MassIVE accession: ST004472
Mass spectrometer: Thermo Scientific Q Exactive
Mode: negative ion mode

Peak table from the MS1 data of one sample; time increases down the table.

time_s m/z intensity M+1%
646 130.135 1.4e5 -
647 124.051 3.4e5 -
648 124.051 3.3e5 -
649 218.103 3.6e5 -
649 123.962 3.1e5 -
649 197.808 1.3e5 -
649 160.842 1.2e5 -
649 152.048 1.6e5 -
649 116.111 2.9e5 -
649 177.096 2.0e5 -
651 241.086 1.8e5 -
651 180.142 1.5e5 -
651 102.056 1.4e5 -
651 116.031 3.2e5 -
651 297.145 1.8e5 16
651 179.988 1.5e5 -
654 124.052 3.0e5 -
654 116.030 2.0e5 -
655 123.962 2.0e5 -
656 123.963 2.8e5 -
657 116.031 3.8e5 -
659 180.144 1.8e5 -
660 116.111 4.0e5 -
661 116.031 4.0e5 -
661 179.988 2.0e5 -
661 116.112 3.3e5 -
661 238.025 1.1e5 -
662 124.052 2.5e5 -
662 209.949 2.4e5 -
666 116.031 4.3e5 -
666 179.990 2.0e5 -
668 119.947 1.3e5 -
669 525.664 2.0e5 52
670 163.040 2.5e5 -
671 418.000 1.1e5 -
672 123.964 1.4e5 -
674 262.069 2.6e5 -
674 93.034 1.5e5 -
675 116.031 4.9e5 -
675 123.962 2.7e5 -
675 327.063 1.8e5 16
676 105.989 8.5e5 -
676 235.953 1.9e5 -
676 116.111 5.0e5 -
676 124.051 2.9e5 -
676 180.143 2.1e5 10
676 119.050 1.8e5 -
676 501.664 1.4e5 -
677 116.031 4.5e5 -
678 172.957 1.2e5 -
678 183.004 1.8e5 -
678 524.656 1.4e5 -
678 179.991 1.9e5 -
678 180.145 1.8e5 -
679 166.014 1.4e5 -
679 124.050 2.7e5 -
680 225.015 5.8e5 10
680 123.962 3.1e5 -
680 179.988 2.0e5 -
680 184.032 2.0e5 -
680 222.015 1.8e5 -
680 246.051 1.2e5 -
681 116.112 4.6e5 -
681 279.057 1.9e5 -
681 124.984 4.1e5 -
681 180.144 1.8e5 -
681 252.038 1.2e5 -
681 187.003 2.9e5 -
682 430.114 7.9e5 8
682 341.076 7.6e5 -
682 403.095 6.5e5 7
682 368.095 5.7e5 7
682 492.132 4.4e5 13
682 343.073 2.8e5 8
682 314.057 2.5e5 -
682 316.054 1.7e5 -
682 306.076 1.3e5 -
682 116.112 5.5e5 -
684 123.962 3.2e5 -
685 116.032 5.9e5 -
685 141.070 1.1e5 -
686 116.111 6.0e5 6
687 209.949 1.7e5 -
688 116.112 6.2e5 -
688 142.020 3.9e5 -
689 123.963 3.7e5 -
691 124.050 2.7e5 -
692 116.031 6.9e5 -
692 156.990 5.1e5 -
692 123.963 3.9e5 -
692 140.963 1.1e5 -
693 203.023 7.8e5 -
693 123.962 2.6e5 -
694 116.031 8.2e5 -
694 176.981 1.3e5 -
694 198.090 1.2e5 -
694 116.111 7.6e5 -
694 352.121 5.1e5 10
694 210.999 2.6e5 -
694 290.102 2.4e5 -
694 279.192 1.6e5 -
695 123.963 5.0e5 -
695 124.050 2.3e5 -
695 136.051 1.5e5 -
695 199.055 1.5e5 -
696 116.032 9.4e5 4
696 123.964 6.4e5 -
696 198.074 5.8e5 9
696 202.026 5.8e5 -
696 258.083 3.3e5 16
696 92.975 2.5e5 -
696 250.076 1.4e5 -
697 196.061 5.6e5 11
697 145.025 1.5e5 -
698 423.174 8.1e5 -
698 314.118 6.4e5 6
698 83.025 5.0e5 -
698 274.111 1.5e5 -
698 94.972 1.1e5 -
698 350.109 3.4e5 18
698 105.019 2.1e5 -
698 298.160 1.6e5 -
698 111.020 3.0e5 -
698 266.019 1.8e5 -
698 158.020 1.8e5 -
698 126.019 1.5e5 -
698 139.051 1.3e5 -
699 144.030 3.8e5 -
699 116.035 3.5e5 -
699 148.007 1.5e5 -
699 356.113 1.3e5 -
699 546.153 1.1e5 -
699 196.072 3.3e5 -
699 261.028 2.7e5 -
699 201.113 1.2e5 -
699 221.066 3.4e5 -
700 362.106 7.6e5 13
700 136.051 3.3e5 -
700 173.093 2.7e5 -
700 485.085 2.4e5 -
700 96.960 1.8e5 -
700 125.957 1.1e5 -
700 462.058 4.7e5 -
700 127.006 2.0e5 -
700 357.108 2.0e5 -
700 168.981 1.2e5 -
700 115.040 4.6e5 -
700 206.010 4.0e5 -
700 105.019 3.3e5 -
700 119.035 2.4e5 -
700 126.047 1.1e5 -
701 341.113 2.9e5 -
701 874.093 1.3e5 -
701 499.050 7.9e5 14
701 125.004 6.8e5 -
701 199.969 5.9e5 -
701 106.981 4.6e5 -
701 131.090 3.8e5 -
701 81.953 3.2e5 -
701 227.086 2.8e5 -
701 749.080 2.1e5 22
701 183.974 1.9e5 -
701 80.965 1.2e5 -
701 173.081 1.1e5 -
701 108.029 3.1e5 -
701 374.036 1.8e5 -
701 118.078 1.7e5 -
701 112.040 1.4e5 -
702 136.051 5.4e5 -
702 180.087 3.3e5 -
702 624.065 3.0e5 17
702 105.019 2.9e5 -
702 81.045 1.2e5 -
702 523.126 1.5e5 -
702 312.086 2.4e5 -
702 263.068 1.3e5 -
703 150.023 3.1e5 -
703 165.019 3.4e5 -
703 309.109 2.0e5 -
703 117.069 4.3e5 -
703 521.032 1.3e5 -
704 212.059 1.4e5 -
704 309.087 3.5e5 -
704 311.094 1.2e5 -
704 242.043 1.1e5 -
704 89.043 5.3e5 -
705 378.149 3.7e5 -
705 148.051 2.0e5 -
705 370.057 1.2e5 -
705 91.031 4.1e5 -
705 124.052 8.0e5 -
706 301.151 5.7e5 -
706 134.047 3.8e5 -
706 191.019 2.7e5 -
706 304.061 1.9e5 -
706 220.946 3.7e5 -
706 167.013 1.8e5 -
707 105.989 4.8e5 -
707 181.966 1.4e5 -
707 73.029 3.7e5 -
